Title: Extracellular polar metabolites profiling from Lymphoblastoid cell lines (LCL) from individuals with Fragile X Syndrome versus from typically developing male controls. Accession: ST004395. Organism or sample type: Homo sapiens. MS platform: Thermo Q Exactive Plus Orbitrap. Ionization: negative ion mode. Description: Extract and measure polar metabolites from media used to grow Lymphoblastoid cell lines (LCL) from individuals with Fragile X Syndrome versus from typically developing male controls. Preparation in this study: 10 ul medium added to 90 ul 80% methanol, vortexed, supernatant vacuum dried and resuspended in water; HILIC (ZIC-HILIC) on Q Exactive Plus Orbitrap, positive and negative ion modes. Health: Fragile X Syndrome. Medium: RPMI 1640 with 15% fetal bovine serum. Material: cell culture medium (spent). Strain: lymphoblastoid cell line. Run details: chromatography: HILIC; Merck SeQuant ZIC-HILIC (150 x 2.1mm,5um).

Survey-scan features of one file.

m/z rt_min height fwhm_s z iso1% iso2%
147.067 9.88 4.2e5 22 - - -
107.024 9.88 4.1e5 20 - - -
107.043 9.88 3.9e5 16 - - -
172.062 9.88 3.4e5 20 - - -
187.062 9.88 3.0e5 16 - - -
177.077 9.88 2.7e5 16 - - -
198.078 9.88 2.7e5 17 - - -
146.035 9.88 2.4e5 14 - - -
173.082 9.88 2.4e5 20 - - -
158.046 9.88 2.3e5 16 - - -
184.062 9.88 2.3e5 16 - - -
133.040 9.88 2.3e5 20 - - -
190.073 9.88 2.2e5 14 - - -
214.073 9.88 2.1e5 14 - - -
108.038 9.88 1.9e5 14 - - -
200.093 9.88 1.9e5 11 - - -
138.066 9.88 1.8e5 22 - - -
135.055 9.88 1.6e5 22 - - -
188.057 9.88 1.5e5 16 - - -
196.062 9.88 1.5e5 19 - - -
108.055 9.88 1.5e5 11 - - -
212.094 9.88 1.5e5 17 - - -
123.019 9.88 1.5e5 22 - - -
135.030 9.88 1.4e5 16 - - -
174.078 9.88 1.4e5 14 - - -
174.066 9.88 1.4e5 14 - - -
200.057 9.88 1.4e5 16 - - -
336.888 9.88 1.3e5 55 - - -
120.019 9.88 1.2e5 17 - - -
139.050 9.88 1.2e5 19 - - -
237.089 9.88 1.2e5 9 - - -
205.072 9.88 1.2e5 22 - - -
211.073 9.88 1.2e5 17 - - -
178.061 9.88 1.2e5 22 - - -
140.045 9.88 1.1e5 16 - - -
229.084 9.88 9.7e4 8 - - -
255.100 9.88 9.7e4 8 - - -
176.046 9.88 9.4e4 20 - - -
242.104 9.88 8.7e4 6 - - -
180.077 9.88 8.6e4 10 - - -
240.089 9.88 8.2e4 9 - - -
104.024 9.88 7.8e4 6 - - -
227.104 9.88 7.8e4 10 - - -
117.045 9.88 7.7e4 17 - - -
219.088 9.88 7.3e4 13 - - -
181.051 9.88 6.7e4 10 - - -
232.084 9.88 6.7e4 15 - - -
251.105 9.88 6.6e4 7 - - -
264.100 9.88 5.3e4 9 - - -
140.034 9.88 5.2e4 21 - - -
144.019 9.88 5.2e4 6 - - -
269.116 9.88 5.1e4 11 - - -
180.888 9.88 5.0e4 14 - - -
153.066 9.88 5.0e4 11 - - -
227.068 9.88 4.9e4 7 - - -
268.095 9.88 4.9e4 4 - - -
246.100 9.88 4.7e4 10 - - -
95.060 9.88 4.7e4 9 - - -
222.078 9.88 4.7e4 6 - - -
144.056 9.91 3.0e5 16 - - -
160.051 9.91 2.8e5 20 - - -
173.046 9.91 2.7e5 16 - - -
116.024 9.91 2.5e5 16 - - -
210.078 9.91 1.8e5 17 - - -
297.820 9.91 1.5e5 26 - - -
119.060 9.91 1.3e5 16 - - -
133.059 9.91 1.2e5 17 - - -
155.035 9.91 1.0e5 14 - - -
143.034 9.91 8.5e4 24 - - -
162.030 9.91 7.4e4 19 - - -
189.041 9.91 6.2e4 7 - - -
294.825 9.91 5.5e4 19 - - -
152.985 9.93 3.0e5 14 - - -
271.094 9.93 7.1e4 13 - - -
494.000 9.93 5.2e4 20 - - -
186.066 9.93 5.2e4 7 - - -
217.084 9.93 4.8e4 6 - - -
257.116 9.93 4.8e4 11 - - -
214.035 9.95 4.1e5 16 - - -
118.003 9.95 5.9e4 16 - - -
232.046 9.98 1.4e5 17 - - -
221.030 9.98 1.1e5 16 - - -
220.976 9.98 8.6e4 17 - - -
115.050 9.98 5.6e4 11 - - -
331.972 9.98 5.4e4 13 - - -
119.034 9.98 4.8e4 20 - - -
289.104 9.98 2.2e5 11 1 14 3
136.961 10.00 5.3e4 52 - - -
303.120 10.03 1.3e5 12 1 15 4
157.013 10.03 7.1e4 14 - - -
178.050 10.05 7.8e4 32 - - -
131.045 10.07 4.8e4 22 - - -
213.984 10.10 6.6e4 14 - - -
274.872 10.12 3.2e5 45 - - -
289.116 10.12 8.9e4 11 - - -
275.872 10.12 5.7e4 42 - - -
98.966 10.12 5.0e4 13 - - -
134.894 10.15 3.6e5 25 - - -
293.136 10.15 1.6e5 14 1 14 -
82.953 10.15 4.8e4 54 - - -
335.157 10.15 1.0e5 12 1 21 -
246.992 10.17 4.6e4 17 - - -
107.036 10.19 5.2e4 7 - - -
173.092 10.19 5.1e4 13 - - -
98.023 10.24 4.0e5 10 - - -
169.051 10.24 6.0e4 9 - - -
185.046 10.24 5.3e4 6 - - -
162.030 10.24 5.3e4 9 - - -
259.022 10.27 7.5e4 10 1 5 -
230.997 10.29 7.1e4 15 - - -
456.847 10.29 4.6e4 51 - - -
425.081 10.30 4.8e4 12 1 15 -
220.899 10.32 7.8e4 38 - - -
352.850 10.32 5.3e4 33 - - -
275.089 10.32 1.3e5 11 1 15 -
441.136 10.34 6.0e4 13 - - -
368.059 10.34 8.9e4 13 - - -
219.562 10.36 2.1e5 15 - - -
118.997 10.36 1.5e5 16 - - -
90.922 10.36 5.2e4 54 - - -
440.133 10.39 3.0e5 12 - - -
259.013 10.39 5.7e4 16 - - -
238.910 10.39 5.2e4 37 - - -
90.970 10.44 4.8e4 55 - - -
117.927 10.46 3.6e5 74 - - -
82.028 10.49 3.3e5 17 - - -
89.013 10.49 1.1e5 33 - - -
168.980 10.49 9.5e4 25 - - -
226.073 10.49 9.5e4 3 - - -
203.093 10.49 9.2e4 16 - - -
199.062 10.49 7.5e4 15 - - -
139.039 10.49 7.4e4 12 - - -
191.093 10.49 7.2e4 28 - - -
239.105 10.49 7.2e4 6 - - -
176.046 10.49 7.1e4 17 - - -
199.073 10.49 7.0e4 15 - - -
223.073 10.49 6.2e4 3 - - -
170.046 10.49 6.1e4 15 - - -
115.029 10.49 5.7e4 15 - - -
217.073 10.49 5.6e4 16 - - -
132.039 10.49 5.5e4 15 - - -
224.094 10.49 5.5e4 13 - - -
91.930 10.49 5.4e4 49 - - -
185.046 10.49 5.4e4 15 - - -
182.046 10.49 5.3e4 15 - - -
118.003 10.49 5.2e4 16 - - -
269.116 10.49 4.8e4 10 - - -
665.216 10.49 4.7e4 24 - - -
146.045 10.51 3.8e5 15 - - -
98.023 10.56 4.2e5 28 - - -
272.883 10.56 3.3e5 28 - - -
192.911 10.56 1.3e5 33 - - -
190.035 10.56 1.1e5 13 - - -
135.030 10.56 7.7e4 22 - - -
260.892 10.56 6.5e4 32 - - -
146.965 10.56 5.7e4 17 - - -
224.915 10.56 5.5e4 22 - - -
110.999 10.56 4.8e4 57 - - -
302.147 10.56 8.1e4 12 1 10 -
195.905 10.58 3.9e5 38 1 9 -
114.933 10.58 1.8e5 95 - - -
94.003 10.58 9.1e4 10 - - -
187.024 10.58 7.9e4 13 - - -
350.861 10.58 5.1e4 23 - - -
158.943 10.61 8.4e4 35 - - -
196.903 10.61 8.3e4 28 - - -
273.883 10.61 7.5e4 31 - - -
143.034 10.61 7.1e4 16 - - -
99.044 10.61 4.7e4 16 - - -
205.035 10.63 2.1e5 15 - - -
201.135 10.66 1.4e5 15 - - -
171.910 10.66 4.9e4 12 - - -
88.987 10.68 3.8e5 15 - - -
161.913 10.68 1.2e5 35 - - -
194.900 10.68 6.4e4 6 - - -
294.831 10.68 2.0e5 35 1 28 -
216.853 10.70 3.1e5 41 - - -
217.853 10.70 7.3e4 36 - - -
336.878 10.70 5.8e4 8 - - -
296.820 10.71 2.5e5 6 1 24 4
194.936 10.73 1.8e5 10 - - -
216.918 10.73 1.6e5 10 - - -
287.008 10.73 8.1e4 12 1 4 -
158.934 10.73 5.4e4 12 - - -
100.932 10.73 5.4e4 10 - - -
240.871 10.73 5.1e4 26 - - -
336.868 10.73 7.5e4 6 - - -
119.024 10.75 2.4e5 15 - - -
214.073 10.75 1.6e5 17 - - -
210.078 10.75 1.6e5 16 - - -
200.093 10.75 1.4e5 15 - - -
250.837 10.75 1.4e5 11 - - -
191.057 10.75 1.2e5 16 - - -
243.100 10.75 8.8e4 9 - - -
199.073 10.75 8.7e4 15 - - -
115.919 10.75 8.7e4 19 - - -
240.089 10.75 8.2e4 3 - - -
143.035 10.75 7.3e4 10 - - -
182.046 10.75 7.1e4 16 - - -
227.105 10.75 6.8e4 9 - - -
227.068 10.75 5.5e4 4 - - -
257.116 10.75 4.8e4 5 - - -
218.104 10.75 4.6e4 17 - - -
251.867 10.76 7.9e4 6 - - -
160.051 10.78 2.4e5 16 - - -
158.046 10.78 1.6e5 12 - - -
185.117 10.78 5.9e4 69 - - -
268.997 10.80 3.9e5 15 - - -
197.885 10.80 3.3e5 20 - - -
336.859 10.80 3.2e5 20 - - -
254.904 10.80 5.0e4 22 - - -
150.066 10.83 4.5e5 12 - - -
175.062 10.83 4.2e5 16 - - -
108.019 10.83 3.8e5 9 - - -
162.066 10.83 3.5e5 15 - - -
93.008 10.83 3.0e5 12 - - -
110.035 10.83 2.9e5 10 - - -
172.062 10.83 2.8e5 15 - - -
198.078 10.83 2.5e5 15 - - -
187.062 10.83 2.4e5 15 - - -
149.046 10.83 2.4e5 16 - - -
79.956 10.83 2.4e5 7 - - -
173.046 10.83 2.2e5 15 - - -
146.035 10.83 2.2e5 16 - - -
173.082 10.83 2.0e5 16 - - -
190.073 10.83 1.8e5 15 - - -
201.077 10.83 1.6e5 16 - - -
150.030 10.83 1.5e5 15 - - -
166.061 10.83 1.4e5 16 - - -
456.808 10.83 1.4e5 19 1 3 -
143.915 10.83 1.4e5 28 - - -
194.890 10.83 1.3e5 20 - - -
183.067 10.83 1.3e5 15 - - -
99.924 10.83 1.3e5 60 - - -
158.071 10.83 1.0e5 10 - - -
198.880 10.83 9.9e4 19 - - -
96.948 10.83 9.0e4 16 - - -
230.104 10.83 7.8e4 4 - - -
314.877 10.83 7.8e4 16 - - -
215.093 10.83 6.1e4 15 - - -
153.029 10.83 5.4e4 15 - - -
262.835 10.83 5.4e4 15 - - -
218.976 10.83 5.0e4 17 - - -
107.024 10.85 4.5e5 12 - - -
121.040 10.85 3.8e5 16 - - -
202.073 10.85 3.0e5 16 - - -
174.936 10.85 2.9e5 22 - - -
116.024 10.85 2.4e5 16 - - -
216.089 10.85 1.8e5 17 - - -
164.046 10.85 1.8e5 12 - - -
228.089 10.85 1.6e5 9 - - -
188.057 10.85 1.6e5 16 - - -
94.003 10.85 1.6e5 6 - - -
120.019 10.85 1.5e5 16 - - -
139.050 10.85 1.3e5 16 - - -
225.089 10.85 1.3e5 14 - - -
178.061 10.85 1.3e5 16 - - -
165.077 10.85 1.2e5 10 - - -
218.905 10.85 1.2e5 23 - - -
151.050 10.85 1.0e5 16 - - -
110.043 10.85 1.0e5 12 - - -
142.040 10.85 1.0e5 16 - - -
229.084 10.85 9.6e4 5 - - -
226.073 10.85 9.6e4 5 - - -
232.084 10.85 8.6e4 4 - - -
255.100 10.85 8.5e4 9 - - -
241.084 10.85 8.0e4 9 - - -
180.882 10.85 7.9e4 16 - - -
149.035 10.85 7.8e4 15 - - -
98.035 10.85 7.6e4 12 - - -
220.083 10.85 6.5e4 4 - - -
242.105 10.85 6.4e4 13 - - -
253.084 10.85 6.4e4 5 - - -
100.003 10.85 5.9e4 55 - - -
277.842 10.85 5.8e4 13 - - -
244.084 10.85 5.8e4 9 - - -
254.105 10.85 5.6e4 4 - - -
251.105 10.85 5.3e4 9 - - -
246.100 10.85 4.7e4 6 - - -
238.073 10.85 4.6e4 4 - - -
257.845 10.87 2.6e5 14 - - -
176.916 10.87 2.5e5 15 - - -
137.023 10.87 7.5e4 23 - - -
164.071 10.87 4.7e4 7 - - -
118.941 10.90 4.3e5 23 - - -
261.836 10.90 4.0e5 15 - - -
276.842 10.90 4.0e5 15 - - -
314.864 10.90 1.1e5 16 - - -
136.939 10.90 7.1e4 16 - - -
170.889 10.90 5.0e4 15 - - -
195.926 10.92 2.0e5 15 - - -
236.883 10.92 6.7e4 13 - - -
168.081 10.92 4.6e4 6 - - -
196.931 10.95 2.3e5 16 - - -
194.936 10.95 1.2e5 16 - - -
160.062 10.95 1.0e5 12 - - -
108.055 10.95 9.3e4 17 - - -
217.984 10.95 8.0e4 20 - - -
132.019 10.95 7.6e4 9 - - -
176.046 10.95 6.2e4 12 - - -
434.813 10.95 6.0e4 16 - - -
177.041 10.95 5.8e4 19 - - -
96.989 10.97 1.5e5 15 - - -
348.815 10.97 8.4e4 16 - - -
176.082 10.97 5.6e4 10 - - -
353.899 10.99 2.5e5 9 1 12 10
108.038 10.99 1.2e5 10 - - -
228.089 10.99 1.0e5 6 - - -
134.071 10.99 1.0e5 10 - - -
130.022 10.99 9.9e4 15 - - -
135.030 10.99 8.9e4 12 - - -
169.051 10.99 8.3e4 10 - - -
191.093 10.99 8.2e4 15 - - -
132.029 10.99 7.4e4 32 - - -
135.019 10.99 7.3e4 9 - - -
151.061 10.99 6.8e4 10 - - -
288.987 10.99 5.4e4 6 - - -
104.024 10.99 5.1e4 10 - - -
212.094 11.02 8.5e4 17 - - -
159.030 11.02 8.0e4 12 - - -
174.066 11.02 7.8e4 16 - - -
221.012 11.02 1.9e5 3 - - -
307.113 11.02 9.0e4 4 - - -
90.008 11.04 4.4e5 17 - - -
135.894 11.04 3.1e5 10 - - -
132.899 11.04 1.7e5 10 - - -
184.954 11.04 1.2e5 12 - - -
137.891 11.04 1.1e5 9 - - -
225.089 11.04 1.1e5 6 1 4 -
158.035 11.04 9.2e4 6 - - -
237.089 11.04 8.6e4 6 - - -
211.073 11.04 8.4e4 10 - - -
152.045 11.04 8.3e4 13 - - -
203.093 11.04 8.2e4 12 - - -
191.009 11.04 8.2e4 6 - - -
133.059 11.04 7.9e4 13 - - -
155.035 11.04 7.8e4 13 - - -
174.078 11.04 7.4e4 13 - - -
185.046 11.04 5.9e4 6 - - -
269.116 11.04 4.7e4 7 - - -
304.068 11.07 1.3e5 10 - - -
294.993 11.07 1.3e5 10 1 11 -
216.918 11.07 1.2e5 10 - - -
178.883 11.07 8.0e4 10 - - -
158.934 11.07 6.7e4 10 - - -
290.945 11.07 6.0e4 8 - - -
216.853 11.07 5.4e4 16 - - -
372.971 11.07 4.9e4 6 - - -
336.868 11.07 4.9e4 7 - - -
131.089 11.09 7.5e4 22 - - -
246.939 11.09 4.8e4 11 - - -
87.007 11.12 3.1e5 7 - - -
80.964 11.14 4.3e5 6 - - -
175.024 11.14 1.0e5 12 - - -
98.966 11.14 5.3e4 12 - - -
216.928 11.19 1.2e5 57 - - -
272.883 11.19 8.0e4 16 - - -
158.943 11.19 8.0e4 19 - - -
205.035 11.19 5.6e4 20 - - -
194.946 11.19 4.9e4 45 - - -
220.899 11.19 4.7e4 12 - - -
176.941 11.19 4.6e4 12 - - -
118.950 11.21 7.6e4 22 - - -
224.915 11.21 6.0e4 13 - - -
162.959 11.21 5.6e4 6 - - -
176.935 11.26 4.9e4 55 - - -
172.062 11.29 1.4e5 7 - - -
244.997 11.29 5.9e4 13 - - -
135.030 11.29 5.1e4 7 - - -
80.964 11.31 4.4e5 12 - - -
159.067 11.31 2.8e5 9 - - -
93.008 11.31 1.7e5 9 - - -
149.046 11.31 1.5e5 9 - - -
158.046 11.31 8.8e4 7 - - -
214.073 11.31 8.5e4 7 - - -
120.019 11.31 7.7e4 9 - - -
94.003 11.31 7.4e4 6 - - -
200.057 11.31 7.0e4 7 - - -
134.071 11.31 6.7e4 7 - - -
162.959 11.31 6.1e4 10 - - -
160.062 11.31 6.0e4 6 - - -
158.035 11.31 6.0e4 7 - - -
211.073 11.31 5.7e4 7 - - -
132.019 11.31 4.9e4 7 - - -
146.054 11.31 4.8e4 7 - - -
148.062 11.31 4.7e4 6 - - -
174.946 11.34 6.5e4 48 - - -
143.107 11.38 2.6e5 256 1 10 -
128.071 11.38 5.7e4 25 - - -
161.082 11.46 6.5e4 12 - - -
134.071 11.46 6.2e4 7 - - -
115.919 11.46 5.2e4 26 - - -
272.078 11.48 1.0e5 61 - - -
131.035 11.51 4.5e5 9 - - -
91.029 11.51 4.0e5 31 1 6 -
251.041 11.51 2.9e5 23 - - -
117.927 11.51 2.3e5 9 - - -
171.074 11.51 1.5e5 20 - - -
210.078 11.51 9.5e4 32 - - -
174.066 11.51 6.7e4 32 - - -
